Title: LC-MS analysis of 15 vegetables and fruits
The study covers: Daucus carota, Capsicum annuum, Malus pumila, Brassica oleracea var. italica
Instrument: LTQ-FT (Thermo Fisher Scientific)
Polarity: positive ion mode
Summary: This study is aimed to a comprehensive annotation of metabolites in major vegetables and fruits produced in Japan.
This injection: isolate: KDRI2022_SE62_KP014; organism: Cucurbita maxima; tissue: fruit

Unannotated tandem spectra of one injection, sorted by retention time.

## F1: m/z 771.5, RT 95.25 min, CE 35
strong (>30%): 609.5
medium (5-30%): 591.4 753.6
weak (<5%): 607.5 735.4

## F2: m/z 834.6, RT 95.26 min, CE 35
strong (>30%): 496.4
medium (5-30%): 339.3 419.4

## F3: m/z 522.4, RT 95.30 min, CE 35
strong (>30%): 506.4
medium (5-30%): 184.1 185.0 505.5
weak (<5%): 186.0 504.4

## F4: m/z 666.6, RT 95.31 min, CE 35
strong (>30%): 429.6 479.1 490.1 555.6 599.5 610.5 620.7 630.6 648.5 649.4 656.7
medium (5-30%): 252.0 274.2 305.3 473.3 487.9 494.3 507.3 542.7 544.4 552.7 559.1 563.5 571.7 575.1 576.2 585.8 609.5

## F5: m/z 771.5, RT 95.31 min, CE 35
strong (>30%): 609.5
medium (5-30%): 735.4 753.3
weak (<5%): 591.5

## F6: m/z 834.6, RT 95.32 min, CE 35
strong (>30%): 496.4
medium (5-30%): 339.3 419.4

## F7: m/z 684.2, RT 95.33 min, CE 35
strong (>30%): 341.0 429.0
medium (5-30%): 325.0 355.1
weak (<5%): 251.0 358.9

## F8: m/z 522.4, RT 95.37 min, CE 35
strong (>30%): 184.0 504.4 505.4
medium (5-30%): 185.1

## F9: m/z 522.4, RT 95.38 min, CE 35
strong (>30%): 506.4
medium (5-30%): 184.0 185.0 504.5 505.7
weak (<5%): 186.0

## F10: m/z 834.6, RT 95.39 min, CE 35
strong (>30%): 496.4
medium (5-30%): 339.3 419.3 478.5 816.8

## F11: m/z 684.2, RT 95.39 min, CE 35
strong (>30%): 341.1 429.0
medium (5-30%): 267.1 325.0 355.0
weak (<5%): 250.9 281.2 666.0

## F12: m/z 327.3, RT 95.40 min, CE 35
strong (>30%): 310.3
medium (5-30%): 250.2 282.3 292.2
weak (<5%): 129.0 130.0 214.1 228.2 249.2

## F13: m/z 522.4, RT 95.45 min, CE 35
strong (>30%): 505.5
medium (5-30%): 184.0 185.0 504.5

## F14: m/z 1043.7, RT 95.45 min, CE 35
strong (>30%): 504.4 522.4
weak (<5%): 536.4 625.3

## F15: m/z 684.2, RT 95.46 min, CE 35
strong (>30%): 341.1 429.0
medium (5-30%): 325.1 355.1 358.6
weak (<5%): 267.1 281.2 665.6

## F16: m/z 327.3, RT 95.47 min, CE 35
strong (>30%): 310.2
medium (5-30%): 214.2 250.3 282.1 292.2
weak (<5%): 228.2

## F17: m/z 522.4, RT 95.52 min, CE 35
strong (>30%): 184.0 505.4
medium (5-30%): 185.1 504.6

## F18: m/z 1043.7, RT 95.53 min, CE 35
strong (>30%): 504.4 522.4
medium (5-30%): 536.3 625.2
weak (<5%): 1025.7

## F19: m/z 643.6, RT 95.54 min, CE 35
strong (>30%): 335.3 625.4
medium (5-30%): 308.3 336.4 353.4 371.6 385.2 444.3 580.4 583.1 585.4 594.5 607.3 626.5 643.6
weak (<5%): 251.0 255.2 267.3 307.3 331.2 356.4 455.2 522.6 542.2 555.5 576.5 582.0 611.5

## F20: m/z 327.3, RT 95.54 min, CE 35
strong (>30%): 310.2
medium (5-30%): 250.2 282.3
weak (<5%): 214.2 228.2

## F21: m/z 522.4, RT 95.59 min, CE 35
strong (>30%): 184.0 504.4

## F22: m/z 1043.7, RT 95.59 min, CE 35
strong (>30%): 504.4 522.3
medium (5-30%): 536.3 625.5

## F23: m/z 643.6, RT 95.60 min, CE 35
strong (>30%): 335.3 336.3 625.5
medium (5-30%): 308.5 319.4 337.0 341.4 435.4 580.2 596.3 599.4 607.4 614.4 626.4
weak (<5%): 325.5 372.1 374.7 467.2 483.3 485.4 509.3 527.4 543.8 558.7 566.3

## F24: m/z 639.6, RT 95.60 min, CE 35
strong (>30%): 369.2 389.3 407.1 611.6 621.3 622.3
medium (5-30%): 203.2 219.0 308.3 317.1 371.2 373.2 385.2 387.3 388.3 391.3 465.1 473.4 484.5 513.5 557.3 562.3 566.2 576.4 579.2 581.3 597.0 612.6

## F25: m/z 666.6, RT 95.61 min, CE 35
strong (>30%): 428.9 618.6 649.4
medium (5-30%): 251.1 253.2 254.3 329.3 337.0 355.3 439.6 466.5 479.4 547.1 576.8 577.8 592.6 601.1 607.5 609.2 611.2 615.6 617.1 617.9 623.5 631.9 635.1 636.4 650.3

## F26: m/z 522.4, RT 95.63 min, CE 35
strong (>30%): 184.0 504.4

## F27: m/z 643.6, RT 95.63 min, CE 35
strong (>30%): 335.4 336.4 625.3
medium (5-30%): 194.8 308.5 347.7 372.0 417.1 522.1 543.3 569.4 576.2 580.3 581.3 585.3 607.1 607.7 611.9 616.2 626.4 631.8
weak (<5%): 307.8 309.4 337.6 406.3 433.4 583.5 587.4

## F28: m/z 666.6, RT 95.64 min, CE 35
strong (>30%): 324.5 429.1 451.1 509.2 529.5 579.1 589.4 590.3 593.0 649.0 649.6
medium (5-30%): 222.0 295.3 309.3 327.0 336.8 341.1 354.9 375.6 415.4 417.2 467.2 497.4 581.2 599.6 625.7 635.5 650.3

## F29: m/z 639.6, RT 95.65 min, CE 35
strong (>30%): 369.2 387.3 389.2 406.9 611.2 621.5
medium (5-30%): 238.0 249.2 321.1 331.0 333.5 335.5 353.4 366.8 371.1 432.7 433.4 475.4 487.1 493.2 530.9 551.1 579.4 593.5 603.3 607.7 620.7 622.4

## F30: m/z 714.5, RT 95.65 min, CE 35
strong (>30%): 573.5
medium (5-30%): 697.0

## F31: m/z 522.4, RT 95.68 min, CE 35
strong (>30%): 184.0 504.4

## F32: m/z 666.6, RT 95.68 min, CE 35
strong (>30%): 313.1 443.6 493.2 504.9 553.3 592.3 609.6 631.1 643.7 648.1 648.7 649.5
medium (5-30%): 196.0 209.1 237.2 252.1 322.8 418.2 453.2 457.5 472.5 479.6 489.3 547.4 576.7 626.6 635.1 635.9

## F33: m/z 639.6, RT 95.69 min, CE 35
strong (>30%): 387.2 389.3 406.8 621.5
medium (5-30%): 190.8 287.3 291.1 309.2 322.9 333.5 335.0 338.8 341.2 369.3 371.3 411.7 483.5 509.2 561.3 566.4 571.3 576.3 579.9 581.4 590.8 611.3 620.8 622.4

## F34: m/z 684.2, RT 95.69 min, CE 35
strong (>30%): 341.0 342.1 429.0 430.0
medium (5-30%): 250.8 267.1 325.1 355.1 356.0 358.8
weak (<5%): 220.9 280.9 301.9 325.9 446.0 625.6 666.7 667.6

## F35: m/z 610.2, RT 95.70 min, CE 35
strong (>30%): 355.0
medium (5-30%): 221.1 267.0 281.1 591.4 592.5
weak (<5%): 371.1 549.4

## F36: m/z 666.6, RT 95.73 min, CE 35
strong (>30%): 631.1 648.6 649.6
medium (5-30%): 195.0 205.1 218.9 227.2 290.2 291.2 336.3 361.2 401.0 410.2 496.5 498.6 514.5 521.4 528.7 546.4 548.4 610.5 613.0 617.8 621.4 625.8 634.3 635.1 638.3

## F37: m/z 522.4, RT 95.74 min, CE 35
strong (>30%): 506.3
medium (5-30%): 184.0 185.0 186.1 504.5

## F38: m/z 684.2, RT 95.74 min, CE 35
strong (>30%): 341.0 342.1 428.9 430.1
medium (5-30%): 221.2 267.1 325.0 326.0 355.1 356.0 359.0 374.9 625.5 666.4
weak (<5%): 250.9 281.1 343.3 345.2 391.1 541.7 567.2 575.5 611.4 626.5 639.0 639.6 667.3

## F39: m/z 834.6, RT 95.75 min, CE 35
strong (>30%): 496.4
medium (5-30%): 339.3 419.3 816.5
weak (<5%): 437.2

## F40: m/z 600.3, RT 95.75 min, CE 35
strong (>30%): 262.0 582.3
medium (5-30%): 182.0 184.9 203.0 244.0 339.4 564.2
weak (<5%): 504.4 554.4 569.3 583.3

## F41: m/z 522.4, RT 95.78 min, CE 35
strong (>30%): 506.4
medium (5-30%): 184.0 185.1 186.0 505.7
weak (<5%): 504.4

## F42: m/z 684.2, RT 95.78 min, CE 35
strong (>30%): 341.1 342.1 429.0 430.0
medium (5-30%): 325.0 326.0 355.1 356.1 625.4 666.3 667.4
weak (<5%): 221.0 250.9 268.0 280.9 347.1 358.4 416.0 617.5 639.2

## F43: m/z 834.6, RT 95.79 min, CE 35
strong (>30%): 496.3
medium (5-30%): 419.3
weak (<5%): 339.4 478.5 815.4

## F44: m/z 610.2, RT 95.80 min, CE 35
strong (>30%): 355.0
medium (5-30%): 221.0 267.0 281.0 592.4
weak (<5%): 370.9 551.3 577.0 591.4

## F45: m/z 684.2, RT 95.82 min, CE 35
strong (>30%): 341.1 429.0
medium (5-30%): 325.1 355.1 358.7 665.5
weak (<5%): 267.0

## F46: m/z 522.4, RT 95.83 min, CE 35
strong (>30%): 506.4
medium (5-30%): 184.1 185.0 504.4 505.7
weak (<5%): 186.0

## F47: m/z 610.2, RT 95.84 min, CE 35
strong (>30%): 355.0
medium (5-30%): 221.1 267.0 281.1
weak (<5%): 284.9 370.9 415.0 591.4

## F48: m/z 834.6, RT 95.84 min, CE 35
strong (>30%): 496.3
medium (5-30%): 339.4 419.3
weak (<5%): 504.3

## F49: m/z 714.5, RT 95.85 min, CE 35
strong (>30%): 573.4
medium (5-30%): 695.6
weak (<5%): 698.5

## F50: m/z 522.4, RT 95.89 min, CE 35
strong (>30%): 184.0 504.4 505.4
medium (5-30%): 185.0

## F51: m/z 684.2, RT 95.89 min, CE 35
strong (>30%): 341.1 429.0
medium (5-30%): 325.0 355.1 358.5
weak (<5%): 267.0
